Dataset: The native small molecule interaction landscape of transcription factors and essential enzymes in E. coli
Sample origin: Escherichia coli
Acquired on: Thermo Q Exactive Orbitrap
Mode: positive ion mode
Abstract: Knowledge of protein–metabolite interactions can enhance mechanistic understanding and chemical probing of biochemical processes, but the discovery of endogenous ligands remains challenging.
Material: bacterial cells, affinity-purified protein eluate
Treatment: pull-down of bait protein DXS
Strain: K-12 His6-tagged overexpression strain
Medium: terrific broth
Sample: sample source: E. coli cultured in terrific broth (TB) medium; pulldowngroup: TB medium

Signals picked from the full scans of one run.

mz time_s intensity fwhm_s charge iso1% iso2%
203.243 24 8.3e4 9 - - -
118.089 26 9.6e4 22 - - -
265.133 27 1.3e5 14 - - -
265.364 33 1.4e5 24 - - -
265.130 34 1.1e5 21 - - -
265.361 39 1.4e5 9 - - -
184.888 39 9.9e4 48 - - -
118.156 42 8.7e4 23 - - -
286.061 47 1.3e5 23 - - -
192.052 48 1.2e5 15 - - -
246.068 48 9.6e4 23 - - -
265.134 49 1.4e5 19 - - -
297.212 49 1.1e5 13 - - -
309.167 52 8.2e4 15 - - -
239.224 54 6.2e8 8 1 13 34
219.242 54 1.2e7 5 1 14 -
301.224 54 8.7e6 5 1 13 -
240.221 54 4.2e6 8 - - -
255.219 54 3.7e6 8 1 15 -
317.219 54 2.3e6 6 - - -
242.218 54 1.6e6 7 - - -
200.104 54 4.7e5 6 - - -
178.143 54 1.4e5 7 - - -
293.242 54 1.4e5 9 - - -
297.181 55 6.7e6 5 - - -
277.200 55 5.1e6 5 - - -
257.218 55 4.5e6 5 1 11 -
299.178 55 4.1e6 5 - - -
160.085 55 2.0e6 7 - - -
279.197 55 1.8e6 5 - - -
1336.348 55 1.1e6 6 - - -
222.085 55 1.0e6 7 - - -
263.109 55 9.6e5 8 - - -
162.082 55 6.9e5 6 - - -
238.080 55 4.8e5 6 - - -
337.145 55 4.6e5 7 - - -
118.156 55 4.3e5 7 - - -
1391.290 55 3.0e5 13 - - -
241.231 58 3.4e6 6 - - -
260.062 58 7.8e5 4 - - -
